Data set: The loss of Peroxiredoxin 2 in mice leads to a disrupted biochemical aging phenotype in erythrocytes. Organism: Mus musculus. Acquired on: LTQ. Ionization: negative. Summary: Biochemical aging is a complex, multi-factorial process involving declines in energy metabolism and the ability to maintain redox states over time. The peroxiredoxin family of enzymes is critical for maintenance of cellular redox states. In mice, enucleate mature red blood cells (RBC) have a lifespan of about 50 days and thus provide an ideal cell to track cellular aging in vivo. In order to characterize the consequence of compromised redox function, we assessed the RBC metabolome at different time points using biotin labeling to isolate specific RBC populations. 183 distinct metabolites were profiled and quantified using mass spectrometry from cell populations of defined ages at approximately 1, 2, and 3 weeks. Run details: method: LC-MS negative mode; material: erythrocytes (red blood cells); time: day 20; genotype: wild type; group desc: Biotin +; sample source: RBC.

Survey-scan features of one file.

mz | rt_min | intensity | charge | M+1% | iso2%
787.7 | 6.23 | 4.4e3 | - | - | -
387.8 | 6.23 | 3.6e3 | - | - | -
292.3 | 6.23 | 3.3e3 | - | - | -
469.2 | 6.23 | 3.2e3 | - | - | -
675.9 | 6.23 | 3.0e3 | - | - | -
401.0 | 6.24 | 8.3e3 | - | - | -
375.1 | 6.24 | 5.6e3 | - | - | -
224.2 | 6.24 | 5.1e3 | - | - | -
782.7 | 6.24 | 4.7e3 | - | - | -
610.2 | 6.24 | 4.0e3 | - | - | -
323.3 | 6.24 | 3.0e3 | - | - | -
840.4 | 6.24 | 2.6e3 | - | - | -
586.5 | 6.24 | 1.7e3 | - | - | -
721.7 | 6.25 | 6.9e3 | - | - | -
505.0 | 6.25 | 5.7e3 | - | - | -
324.4 | 6.25 | 5.5e3 | - | - | -
738.4 | 6.25 | 5.4e3 | - | - | -
709.1 | 6.25 | 5.3e3 | - | - | -
654.4 | 6.25 | 3.8e3 | - | - | -
440.8 | 6.25 | 3.8e3 | - | - | -
829.5 | 6.25 | 3.7e3 | - | - | -
520.4 | 6.25 | 3.7e3 | - | - | -
693.7 | 6.25 | 3.7e3 | - | - | -
495.2 | 6.25 | 3.0e3 | - | - | -
610.9 | 6.25 | 2.9e3 | - | - | -
828.4 | 6.25 | 2.8e3 | - | - | -
850.4 | 6.25 | 2.6e3 | - | - | -
772.6 | 6.25 | 2.6e3 | - | - | -
147.1 | 6.25 | 1.4e4 | - | - | -
506.0 | 6.25 | 1.1e4 | - | - | -
399.8 | 6.25 | 9.7e3 | - | - | -
731.6 | 6.25 | 7.2e3 | 1 | 64 | -
677.5 | 6.25 | 6.9e3 | - | - | -
680.8 | 6.25 | 6.6e3 | - | - | -
637.6 | 6.25 | 6.4e3 | - | - | -
396.9 | 6.25 | 6.1e3 | - | - | -
678.5 | 6.25 | 5.8e3 | - | - | -
843.7 | 6.25 | 5.1e3 | - | - | -
361.4 | 6.25 | 4.2e3 | - | - | -
740.5 | 6.25 | 4.1e3 | - | - | -
690.1 | 6.25 | 4.0e3 | - | - | -
703.6 | 6.25 | 3.9e3 | - | - | -
258.2 | 6.25 | 3.6e3 | - | - | -
710.5 | 6.25 | 3.6e3 | 1 | 56 | -
474.7 | 6.25 | 3.6e3 | - | - | -
349.5 | 6.25 | 3.0e3 | - | - | -
457.0 | 6.25 | 2.5e3 | - | - | -
953.6 | 6.25 | 2.1e3 | - | - | -
842.4 | 6.25 | 2.1e3 | - | - | -
897.3 | 6.25 | 1.9e3 | - | - | -
453.4 | 6.25 | 1.7e3 | - | - | -
373.0 | 6.26 | 1.1e4 | - | - | -
162.1 | 6.26 | 1.1e4 | - | - | -
651.8 | 6.26 | 6.2e3 | - | - | -
588.4 | 6.26 | 5.6e3 | - | - | -
354.5 | 6.26 | 5.5e3 | - | - | -
633.8 | 6.26 | 5.5e3 | - | - | -
677.8 | 6.26 | 5.2e3 | - | - | -
716.9 | 6.26 | 5.2e3 | - | - | -
664.4 | 6.26 | 4.9e3 | - | - | -
919.1 | 6.26 | 4.2e3 | - | - | -
736.4 | 6.26 | 4.0e3 | - | - | -
456.6 | 6.26 | 3.8e3 | - | - | -
750.6 | 6.26 | 3.5e3 | - | - | -
429.3 | 6.26 | 3.3e3 | - | - | -
594.8 | 6.26 | 3.2e3 | - | - | -
304.3 | 6.26 | 2.5e3 | - | - | -
428.2 | 6.26 | 2.2e3 | - | - | -
792.5 | 6.27 | 1.0e4 | - | - | -
830.4 | 6.27 | 7.7e3 | - | - | -
634.8 | 6.27 | 7.3e3 | - | - | -
901.8 | 6.27 | 6.7e3 | - | - | -
690.8 | 6.27 | 6.5e3 | - | - | -
808.5 | 6.27 | 6.2e3 | - | - | -
407.6 | 6.27 | 5.3e3 | - | - | -
386.2 | 6.27 | 4.7e3 | - | - | -
276.2 | 6.27 | 4.5e3 | - | - | -
401.9 | 6.27 | 4.0e3 | - | - | -
387.2 | 6.27 | 3.7e3 | - | - | -
708.1 | 6.27 | 3.5e3 | - | - | -
607.0 | 6.27 | 2.8e3 | - | - | -
425.2 | 6.27 | 1.6e4 | 1 | 25 | -
339.4 | 6.27 | 1.3e4 | - | - | -
372.2 | 6.27 | 8.6e3 | - | - | -
810.5 | 6.27 | 8.0e3 | - | - | -
870.4 | 6.27 | 5.3e3 | - | - | -
845.2 | 6.27 | 4.9e3 | - | - | -
358.6 | 6.27 | 4.8e3 | - | - | -
808.2 | 6.27 | 4.4e3 | - | - | -
370.5 | 6.27 | 3.3e3 | - | - | -
508.7 | 6.27 | 3.0e3 | - | - | -
290.0 | 6.27 | 2.8e3 | - | - | -
498.6 | 6.27 | 2.4e3 | - | - | -
815.7 | 6.27 | 2.1e3 | - | - | -
584.8 | 6.27 | 1.4e3 | - | - | -
398.7 | 6.28 | 9.2e3 | - | - | -
622.7 | 6.28 | 2.6e3 | - | - | -
308.4 | 6.28 | 2.6e3 | - | - | -
593.5 | 6.28 | 2.3e3 | - | - | -
930.3 | 6.28 | 2.0e3 | - | - | -
